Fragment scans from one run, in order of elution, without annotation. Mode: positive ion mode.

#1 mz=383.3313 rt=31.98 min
m/e | 365.288 | 327.065 | 323.147 | 295.082 | 253.144 | 325.139 | 157.102 | 247.187 | 301.331 | 337.260 | 163.137 | 239.139 | 347.154 | 137.092 | 123.128 | 267.140 | 225.198 | 366.218 | 309.192 | 251.145 | 197.187 | 355.378 | 285.173 | 211.125 | 271.241 | 175.165 | 311.307 | 209.045 | 283.284
rel_int | 100 | 24 | 23 | 15 | 14 | 10 | 10 | 10 | 9 | 9 | 8 | 7 | 7 | 7 | 7 | 7 | 6 | 6 | 6 | 6 | 6 | 6 | 5 | 5 | 5 | 5 | 4 | 4 | 4

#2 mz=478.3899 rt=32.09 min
m/e | 478.384 | 461.283 | 460.396 | 419.222 | 418.173 | 443.189 | 420.178 | 442.208 | 421.122 | 391.240 | 459.544 | 393.118 | 469.301 | 437.153 | 434.014 | 435.117 | 436.269 | 433.260 | 265.232 | 415.277 | 363.227 | 347.175 | 321.111 | 417.339 | 365.192 | 335.204 | 404.414 | 293.003 | 425.185 | 295.298 | 390.325 | 416.399 | 333.273 | 313.050 | 361.275 | 279.242
rel_int | 100 | 58 | 30 | 17 | 12 | 12 | 11 | 9 | 8 | 8 | 7 | 7 | 6 | 6 | 5 | 5 | 5 | 4 | 4 | 4 | 4 | 4 | 4 | 3 | 3 | 3 | 3 | 3 | 3 | 3 | 3 | 3 | 3 | 3 | 3 | 3

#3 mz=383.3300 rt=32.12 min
m/e | 365.313 | 327.107 | 323.196 | 253.148 | 295.167 | 157.163 | 325.205 | 301.214 | 163.182 | 247.180 | 347.255 | 137.178 | 337.243 | 239.069 | 123.111 | 267.086 | 366.237 | 309.200 | 197.115 | 281.341 | 251.156 | 211.073 | 225.154 | 223.027 | 341.263 | 175.089
rel_int | 100 | 23 | 22 | 17 | 13 | 12 | 11 | 11 | 10 | 10 | 10 | 9 | 8 | 8 | 7 | 7 | 6 | 6 | 6 | 6 | 5 | 5 | 5 | 5 | 5 | 5

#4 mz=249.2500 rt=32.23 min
m/e | 132.143 | 118.120 | 231.205
rel_int | 100 | 28 | 10

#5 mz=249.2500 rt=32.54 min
m/e | 132.079 | 118.123 | 231.102
rel_int | 100 | 30 | 11

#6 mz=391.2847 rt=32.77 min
m/e | 148.993 | 280.188 | 279.169 | 150.098 | 113.104 | 374.298 | 375.255 | 167.017 | 332.132 | 262.156 | 168.051 | 261.178 | 357.212 | 307.044 | 195.178 | 348.226
rel_int | 100 | 91 | 47 | 47 | 37 | 27 | 23 | 17 | 13 | 12 | 11 | 9 | 7 | 6 | 5 | 4

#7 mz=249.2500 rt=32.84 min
m/e | 132.145 | 118.151 | 231.149
rel_int | 100 | 29 | 11

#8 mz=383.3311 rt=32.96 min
m/e | 383.327 | 365.247 | 323.148 | 327.091 | 253.163 | 295.226 | 247.222 | 157.078 | 163.194 | 325.099 | 347.191 | 239.236 | 301.206 | 257.252 | 337.304 | 309.265 | 281.216 | 123.078 | 267.192 | 341.175 | 109.147 | 285.211 | 137.119 | 269.029 | 271.236 | 355.187 | 324.300 | 211.092 | 175.106 | 321.297
rel_int | 100 | 10 | 3 | 2 | 2 | 1 | 1 | 1 | 1 | 1 | 1 | 1 | 1 | 1 | 1 | 1 | 1 | 1 | 1 | 1 | 1 | 1 | 1 | 1 | 1 | 1 | 1 | 1 | 1 | 1

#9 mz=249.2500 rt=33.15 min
m/e | 132.107 | 118.101 | 231.101
rel_int | 100 | 27 | 10

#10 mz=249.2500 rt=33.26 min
m/e | 132.122 | 118.157 | 231.152
rel_int | 100 | 28 | 11

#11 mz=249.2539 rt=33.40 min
m/e | 132.118 | 118.107 | 231.126
rel_int | 100 | 28 | 10

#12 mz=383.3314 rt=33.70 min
m/e | 365.273 | 327.122 | 323.187 | 253.155 | 295.170 | 325.196 | 157.095 | 247.182 | 163.085 | 301.210 | 239.263 | 123.090 | 366.258 | 183.229 | 309.253 | 271.249 | 197.166 | 281.238 | 267.077 | 341.267 | 137.068 | 165.105 | 355.322 | 339.135 | 95.110 | 211.179 | 347.297 | 283.102 | 135.167
rel_int | 100 | 25 | 18 | 15 | 14 | 12 | 11 | 9 | 9 | 9 | 7 | 7 | 7 | 6 | 6 | 6 | 6 | 6 | 5 | 5 | 5 | 5 | 5 | 5 | 5 | 5 | 5 | 5 | 5

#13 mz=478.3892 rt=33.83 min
m/e | 478.383 | 461.314 | 460.364 | 418.355 | 443.232 | 419.276 | 393.103 | 420.177 | 421.262 | 459.336 | 365.220 | 405.290 | 442.379 | 394.204 | 348.278 | 415.265 | 417.388 | 401.035 | 279.211 | 347.259 | 397.251 | 374.857 | 435.226 | 441.392 | 416.128 | 261.173 | 343.193 | 349.209 | 335.162 | 434.359 | 283.221 | 321.143 | 123.155 | 213.103 | 293.271 | 437.111
rel_int | 100 | 55 | 47 | 22 | 15 | 13 | 12 | 10 | 10 | 8 | 7 | 6 | 6 | 5 | 5 | 5 | 5 | 5 | 5 | 4 | 4 | 3 | 3 | 3 | 3 | 3 | 3 | 3 | 3 | 3 | 3 | 3 | 3 | 3 | 3 | 3

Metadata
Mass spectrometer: LTQ Velos ETD
Study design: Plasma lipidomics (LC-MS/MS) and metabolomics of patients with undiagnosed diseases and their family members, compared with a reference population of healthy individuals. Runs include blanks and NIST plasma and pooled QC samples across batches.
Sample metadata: run type: pooled QC; method: LC-MS/MS lipidomics, positive mode
Title: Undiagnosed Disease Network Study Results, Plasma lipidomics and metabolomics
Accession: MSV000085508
